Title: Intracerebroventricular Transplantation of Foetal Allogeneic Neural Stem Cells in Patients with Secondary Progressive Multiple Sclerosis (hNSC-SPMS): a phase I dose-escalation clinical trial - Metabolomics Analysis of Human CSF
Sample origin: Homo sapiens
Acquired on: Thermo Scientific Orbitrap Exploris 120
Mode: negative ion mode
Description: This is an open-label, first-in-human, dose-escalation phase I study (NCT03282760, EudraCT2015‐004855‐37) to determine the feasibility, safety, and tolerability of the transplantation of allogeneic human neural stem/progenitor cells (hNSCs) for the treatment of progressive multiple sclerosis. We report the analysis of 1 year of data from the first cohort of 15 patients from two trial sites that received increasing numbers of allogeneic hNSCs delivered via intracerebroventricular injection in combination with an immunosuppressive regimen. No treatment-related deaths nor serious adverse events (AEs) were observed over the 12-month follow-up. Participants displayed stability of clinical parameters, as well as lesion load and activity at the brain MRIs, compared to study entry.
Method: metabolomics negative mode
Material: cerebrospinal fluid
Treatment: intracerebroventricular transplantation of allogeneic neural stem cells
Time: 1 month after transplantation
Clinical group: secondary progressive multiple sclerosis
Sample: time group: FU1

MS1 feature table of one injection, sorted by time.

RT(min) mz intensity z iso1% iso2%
1.85 197.1183 7.4e4 - - -
1.85 243.1601 1.3e6 1 15 -
1.85 300.0435 2.7e5 - - -
1.85 237.0440 1.2e5 - - -
1.85 211.0612 1.2e5 - - -
1.85 93.0014 9.6e4 - - -
1.86 249.1529 2.0e5 - - -
1.86 225.1245 1.9e5 - - -
1.86 255.1602 8.7e4 - - -
1.86 363.0604 8.6e4 - - -
1.86 177.0951 8.3e4 - - -
1.86 163.0765 6.9e4 - - -
1.86 175.0796 1.7e5 - - -
1.86 211.1339 9.9e4 - - -
1.86 143.0714 9.6e4 - - -
1.86 287.1137 7.4e4 - - -
1.86 373.1868 6.5e4 - - -
1.86 303.1813 6.5e4 - - -
1.87 185.1183 9.8e5 1 10 -
1.87 80.9169 3.9e5 - - -
1.87 187.0099 3.3e5 - - -
1.87 377.0217 1.6e5 - - -
1.87 201.1132 1.3e5 - - -
1.87 223.1007 9.9e4 - - -
1.87 267.1602 9.5e4 - - -
1.87 355.0286 9.2e4 - - -
1.87 233.1034 6.8e4 - - -
1.87 307.0526 6.6e4 - - -
1.87 175.0616 4.9e5 - - -
1.87 302.0733 2.7e5 - - -
1.87 297.1343 1.5e5 - - -
1.87 357.1555 1.4e5 - - -
1.87 136.8631 9.2e4 - - -
1.87 343.1397 9.1e4 - - -
1.87 381.0474 1.1e5 - - -
1.87 356.0163 1.0e5 - - -
1.87 241.1080 8.4e4 - - -
1.87 377.0761 7.5e4 - - -
1.88 207.1058 8.1e5 - - -
1.88 201.1496 3.5e5 1 12 -
1.88 149.0096 3.3e5 - - -
1.88 353.0316 2.0e5 - - -
1.88 267.0725 1.8e5 - - -
1.88 445.1382 1.1e5 - - -
1.88 279.0482 9.5e4 - - -
1.88 223.0202 8.7e4 - - -
1.88 209.0043 8.6e4 - - -
1.88 367.0318 8.5e4 - - -
1.88 271.1187 7.2e4 - - -
1.88 317.1606 6.5e4 - - -
1.88 257.1758 6.4e4 - - -
1.88 221.0671 8.4e5 - - -
1.88 286.0826 5.4e5 - - -
1.88 276.0538 3.6e5 1 13 27
1.88 339.0028 3.4e5 1 28 -
1.88 321.0808 2.6e5 - - -
1.88 91.0220 1.9e5 - - -
1.88 310.1636 1.8e5 - - -
1.88 507.1217 1.8e5 1 34 -
1.88 281.0882 1.5e5 - - -
1.88 355.0184 1.0e5 - - -
1.88 333.1556 9.5e4 - - -
1.88 278.1529 7.0e4 - - -
1.88 277.0753 6.4e4 - - -
1.88 264.1581 6.4e4 - - -
1.88 122.0247 6.3e4 - - -
1.88 249.1165 6.2e4 - - -
1.89 121.0295 4.0e5 - - -
1.89 482.2612 1.6e5 - - -
1.89 324.1793 1.3e5 - - -
1.89 444.1417 1.2e5 - - -
1.89 327.1636 1.1e5 - - -
1.89 522.1377 1.0e5 - - -
1.89 641.0907 8.5e4 - - -
1.89 283.1552 8.2e4 - - -
1.89 223.0641 6.9e4 - - -
1.89 343.1249 6.2e4 - - -
1.89 307.1039 1.3e6 - - -
1.89 129.0921 7.6e5 1 8 -
1.89 225.0076 6.8e5 - - -
1.89 297.0751 5.3e5 - - -
1.89 103.0401 3.3e5 - - -
1.89 262.0979 2.2e5 - - -
1.89 463.1126 1.5e5 - - -
1.89 297.0653 1.3e5 - - -
1.89 237.1167 1.2e5 - - -
1.89 338.0603 9.4e4 - - -
1.89 141.0921 8.9e4 - - -
1.90 300.0983 7.7e5 - - -
1.90 461.1161 6.3e5 - - -
1.90 253.1445 2.9e5 - - -
1.90 194.9058 2.2e5 - - -
1.90 136.8632 1.6e5 - - -
1.90 278.0506 1.4e5 1 19 -
1.90 587.3075 1.3e5 - - -
1.90 209.1547 8.0e4 - - -
1.90 225.1496 2.9e5 - - -
1.90 320.1902 2.2e5 - - -
1.90 118.0299 9.5e4 - - -
1.90 222.0666 8.7e4 - - -
1.91 199.1340 2.6e5 - - -
1.91 243.1602 2.4e5 - - -
1.91 207.1058 9.9e5 - - -
1.91 136.0166 1.8e5 - - -
1.91 82.9542 8.7e4 - - -
1.92 155.0714 8.8e4 - - -
1.92 182.9886 4.1e5 - - -
1.92 135.0452 2.4e5 - - -
1.92 73.0295 1.1e5 - - -
1.92 283.1373 1.0e5 - - -
1.92 233.0462 9.1e4 - - -
1.92 341.1794 7.7e4 - - -
1.92 305.1606 7.4e4 - - -
1.92 263.1321 6.2e4 - - -
1.92 279.0126 1.0e6 - - -
1.92 301.0057 8.4e5 - - -
1.92 301.0601 4.9e5 - - -
1.92 278.0151 3.4e5 - - -
1.92 289.0412 2.3e5 - - -
1.92 357.0140 1.1e5 - - -
1.92 298.0466 8.3e4 - - -
1.92 367.1609 8.2e4 - - -
1.93 91.0220 3.7e5 - - -
1.93 345.0498 2.1e5 - - -
1.93 375.0244 1.6e5 - - -
1.93 142.9752 1.0e5 - - -
1.93 118.9696 7.8e4 - - -
1.93 150.0092 1.3e6 - - -
1.93 212.0459 6.7e5 - - -
1.93 353.0137 5.4e5 - - -
1.93 309.1380 4.6e5 - - -
1.93 329.1971 2.7e5 - - -
1.93 74.9908 2.6e5 - - -
1.93 235.1192 2.3e5 - - -
1.93 355.0105 1.7e5 - - -
1.93 335.0212 1.2e5 - - -
1.93 345.1716 9.9e4 - - -
1.93 360.0648 9.2e4 - - -
1.94 102.9568 2.1e5 - - -
1.94 118.9269 2.1e5 - - -
1.94 156.9909 1.9e5 - - -
1.94 119.9470 1.8e5 - - -
1.94 92.9280 1.8e5 - - -
1.94 366.2220 1.7e5 - - -
1.94 375.1660 1.5e5 - - -
1.94 116.9725 1.4e5 - - -
1.94 315.1451 1.4e5 - - -
1.94 238.1017 1.3e5 - - -
1.94 215.0329 1.2e5 - - -
1.94 314.0827 1.2e5 - - -
1.94 147.0187 1.0e5 - - -
1.94 171.1391 9.5e4 - - -
1.94 171.0664 6.7e4 - - -
1.94 262.0979 6.3e5 - - -
1.94 237.0620 4.0e5 - - -
1.94 521.1372 2.6e5 - - -
1.94 177.0407 1.6e5 - - -
1.94 169.0870 1.6e5 - - -
1.94 271.1551 1.3e5 - - -
1.94 74.9900 1.2e5 - - -
1.94 113.0245 1.1e5 - - -
1.94 358.9933 8.0e4 - - -
1.94 181.0870 7.5e4 - - -
1.94 146.0347 7.3e4 - - -
1.94 361.0104 6.9e4 - - -
1.95 300.0256 9.4e5 1 7 -
1.95 279.0126 8.6e5 - - -
1.95 181.0358 5.8e5 - - -
1.95 301.0057 5.7e5 - - -
1.95 301.0233 4.9e5 - - -
1.95 601.3230 3.5e5 1 31 -
1.95 144.0455 3.5e5 - - -
1.95 227.0413 3.1e5 - - -
1.95 167.8365 1.9e5 - - -
1.95 309.1530 1.8e5 - - -
1.95 169.8334 1.7e5 - - -
1.95 167.0201 1.7e5 - - -
1.95 365.1403 1.6e5 - - -
1.95 338.0602 1.4e5 - - -
1.95 208.1092 1.1e5 - - -
1.95 205.0869 1.0e5 - - -
1.95 163.8404 9.7e4 - - -
1.95 165.8373 9.3e4 - - -
1.95 317.0370 9.1e4 - - -
1.95 305.0315 1.3e6 - - -
1.95 291.0158 8.0e5 - - -
1.95 227.0219 3.3e5 - - -
1.95 288.0437 2.7e5 - - -
1.95 138.0197 2.4e5 - - -
1.95 280.0121 2.0e5 - - -
1.95 295.0860 1.6e5 - - -
1.95 302.0051 1.5e5 - - -
1.95 160.0378 1.0e5 - - -
1.96 143.1078 6.4e5 1 12 -
1.96 359.0655 4.6e5 - - -
1.96 168.0302 3.9e5 - - -
1.96 142.0203 2.3e5 - - -
1.96 359.1873 8.6e4 - - -
1.96 115.0037 7.5e4 - - -
1.96 115.0513 7.2e4 - - -
1.96 111.0452 7.2e4 - - -
1.96 237.0984 1.1e6 - - -
1.96 222.1211 7.8e5 1 16 -
1.96 283.1039 3.7e5 - - -
1.96 146.9660 2.1e5 - - -
1.96 253.0933 1.8e5 - - -
1.96 182.9886 1.3e5 - - -
1.96 94.9251 1.1e5 - - -
1.96 105.9549 9.6e4 - - -
1.96 163.0401 8.1e4 - - -
1.96 162.1037 7.8e4 - - -
1.96 126.9647 5.9e5 - - -
1.96 256.1918 1.2e5 - - -
1.96 401.2178 6.8e4 - - -
1.97 323.1686 1.2e5 - - -
1.97 273.0751 1.1e5 - - -
1.97 396.1462 7.8e4 - - -
1.97 279.1636 1.3e6 1 18 -
1.97 301.0601 9.4e5 - - -
1.97 379.1560 3.5e5 - - -
1.97 393.1717 3.0e5 1 26 -
1.97 150.9889 2.5e5 - - -
1.97 369.1272 2.5e5 - - -
1.97 421.2233 2.4e5 - - -
1.97 226.9869 2.1e5 - - -
1.97 160.9355 2.1e5 - - -
1.97 302.0593 1.4e5 - - -
1.97 451.0863 9.5e4 - - -
1.97 411.0939 9.0e4 - - -
1.97 371.1241 8.8e4 - - -
1.97 212.1293 8.5e4 - - -
1.97 226.8014 6.3e4 - - -
1.98 299.0265 8.3e5 - - -
1.98 227.0588 2.4e5 - - -
1.98 329.2333 1.7e5 - - -
1.98 300.0258 1.6e5 - - -
1.98 297.2072 6.6e4 - - -
1.98 445.2962 1.1e5 - - -
1.99 305.2156 8.3e5 1 17 -
1.99 312.7311 2.6e5 - - -
1.99 120.0316 2.4e5 - - -
1.99 253.0754 1.8e5 - - -
1.99 103.9567 1.8e5 - - -
1.99 277.1807 1.1e5 - - -
1.99 127.8973 1.1e5 - - -
1.99 156.0667 9.5e4 - - -
1.99 161.1004 9.2e5 - - -
1.99 313.1144 1.7e5 - - -
1.99 114.9363 8.1e4 - - -
1.99 303.1815 6.8e4 - - -
1.99 162.1000 6.4e4 - - -
1.99 191.0563 6.3e4 - - -
2.00 257.1758 4.0e5 1 16 -
2.00 214.8329 3.8e5 - - -
2.00 167.8367 3.1e5 - - -
2.00 138.0197 1.3e5 - - -
2.00 337.1845 1.2e5 - - -
2.00 332.1739 1.2e5 - - -
2.00 239.0233 1.1e5 - - -
2.00 316.7267 8.7e4 - - -
2.00 251.0776 6.7e4 - - -
2.00 147.9465 5.6e5 - - -
2.00 199.1340 5.3e5 1 16 -
2.00 136.8632 4.6e5 - - -
2.00 150.0019 3.8e5 - - -
2.00 125.9003 2.9e5 - - -
2.00 407.1872 2.7e5 - - -
2.00 383.1429 1.9e5 - - -
2.00 271.8877 1.9e5 - - -
2.00 236.8792 1.7e5 - - -
2.00 238.8774 1.4e5 - - -
2.00 269.1758 9.8e4 - - -
2.00 253.1446 6.4e4 - - -
2.01 149.0608 1.3e6 1 12 -
2.01 397.2266 1.2e6 - - -
2.01 421.2266 5.6e5 - - -
2.01 323.1900 5.0e5 - - -
2.01 310.7333 1.8e5 - - -
2.01 216.8303 1.4e5 - - -
2.01 171.8317 1.3e5 - - -
2.01 238.0980 1.1e5 - - -
2.01 227.2017 1.1e5 - - -
2.01 261.9846 8.0e4 - - -
2.01 208.1055 7.9e4 - - -
2.01 80.0016 7.7e4 - - -
2.01 225.7958 1.1e6 - - -
2.01 178.0769 5.3e5 - - -
2.01 212.8347 4.0e5 - - -
2.01 149.9447 2.6e5 - - -
2.01 415.2338 2.3e5 - - -
2.01 314.7289 2.0e5 - - -
2.01 371.0840 8.1e4 - - -
2.01 806.3841 6.9e4 - - -
2.01 353.0136 1.3e6 - - -
2.01 318.0361 6.2e5 - - -
2.01 355.0107 4.8e5 - - -
2.01 275.1140 4.5e5 - - -
2.01 319.0340 4.2e5 - - -
2.01 261.0984 3.9e5 - - -
2.01 329.2882 3.6e5 - - -
2.01 379.0551 2.6e5 - - -
2.01 321.1196 2.5e5 - - -
2.01 354.0126 2.0e5 - - -
2.01 269.2122 1.0e5 - - -
2.01 89.9410 6.4e4 - - -
2.02 301.0057 1.4e6 - - -
2.02 403.1968 3.3e5 - - -
2.02 302.0050 2.4e5 - - -
2.02 91.0220 2.2e5 - - -
2.02 347.0112 2.0e5 - - -
2.02 409.2361 1.9e5 - - -
2.02 805.3805 1.9e5 3 99 -
2.02 722.3523 1.8e5 3 107 -
2.02 313.0421 1.7e5 - - -
2.02 336.9825 1.2e5 - - -
2.02 573.3296 1.2e5 - - -
2.02 389.1817 1.1e5 - - -
2.02 819.3842 1.0e5 3 141 -
2.02 708.3487 1.1e6 3 111 -
2.02 179.9858 3.2e5 - - -
2.02 445.2960 2.1e5 - - -
2.02 211.1339 9.9e4 - - -
2.02 291.1601 9.9e4 - - -
2.02 111.0452 8.3e4 - - -
2.03 335.1173 4.4e5 - - -
2.03 236.1054 1.3e5 - - -
2.03 421.2028 1.3e5 - - -
2.03 479.1178 1.3e5 - - -
2.03 358.9933 1.0e5 - - -
2.03 330.2918 8.0e4 - - -
2.03 357.1919 6.8e4 - - -
2.03 337.2056 1.1e6 - - -
2.03 300.0257 5.8e5 - - -
2.03 307.1947 5.1e5 1 20 -
2.03 237.0440 4.5e5 - - -
2.03 335.1353 3.2e5 - - -
2.03 311.1173 2.7e5 - - -
2.03 175.0765 2.1e5 - - -
2.03 152.0353 1.7e5 - - -
2.03 367.0293 9.8e4 - - -
2.03 165.0557 6.8e4 - - -
2.03 117.0194 6.6e4 - - -
2.04 316.0746 3.9e5 - - -
2.04 226.0248 3.1e5 - - -
2.04 285.1708 3.0e5 - - -
2.04 302.0592 2.6e5 - - -
2.04 167.0201 2.2e5 - - -
2.04 277.1297 2.1e5 - - -
2.04 291.0313 2.0e5 - - -
2.04 303.0570 1.8e5 - - -
2.04 761.5812 1.3e5 - - -
2.04 287.1864 9.2e4 - - -
2.04 309.1710 9.0e4 - - -
2.04 848.6286 6.4e4 - - -
2.04 503.1082 6.2e4 - - -
2.04 277.1445 5.6e5 - - -
2.04 270.2075 5.4e5 - - -
2.04 427.0324 4.0e5 1 33 44
2.04 429.1801 3.8e5 1 17 -
2.04 821.6105 1.5e5 - - -
2.04 655.1592 1.2e5 - - -
2.04 431.0324 1.1e5 - - -
2.04 435.2515 1.1e5 - - -
2.04 158.9097 1.1e5 - - -
2.04 455.2675 9.4e4 - - -
2.05 417.2106 7.8e5 1 19 -
2.05 473.2827 7.2e5 - - -
2.05 391.0558 1.7e5 - - -
2.05 433.0119 1.7e5 - - -
2.05 471.2624 1.0e5 - - -
2.05 347.0939 9.8e4 - - -
2.05 778.5601 9.5e4 - - -
2.05 816.5761 8.1e4 - - -
2.05 187.0976 6.6e4 - - -
2.05 433.1518 6.6e4 - - -
2.05 342.1776 6.3e4 - - -
2.05 367.2619 4.1e5 - - -
2.05 383.1747 3.5e5 - - -
2.05 367.1609 2.6e5 - - -
2.05 454.0515 1.1e5 - - -
2.05 806.5911 7.0e4 - - -
2.05 857.6745 6.7e4 - - -
2.05 163.0765 1.1e6 1 9 -
2.05 215.1652 8.1e5 - - -
2.05 227.1653 3.2e5 - - -
2.05 182.9549 2.7e5 - - -
2.05 283.0495 2.5e5 - - -
2.05 256.2363 2.3e5 - - -
2.05 243.1602 1.7e5 - - -
2.05 265.0934 1.5e5 - - -
2.05 284.2676 1.4e5 - - -
2.05 872.6941 1.2e5 - - -
2.05 191.0714 9.7e4 - - -
2.05 669.1747 8.4e4 - - -
2.06 255.0546 1.3e6 - - -
2.06 275.1141 1.1e6 1 9 -
2.06 376.0233 6.8e5 - - -
2.06 357.0138 6.5e5 1 23 12
2.06 180.9568 5.8e5 - - -
2.06 112.9863 5.7e5 - - -
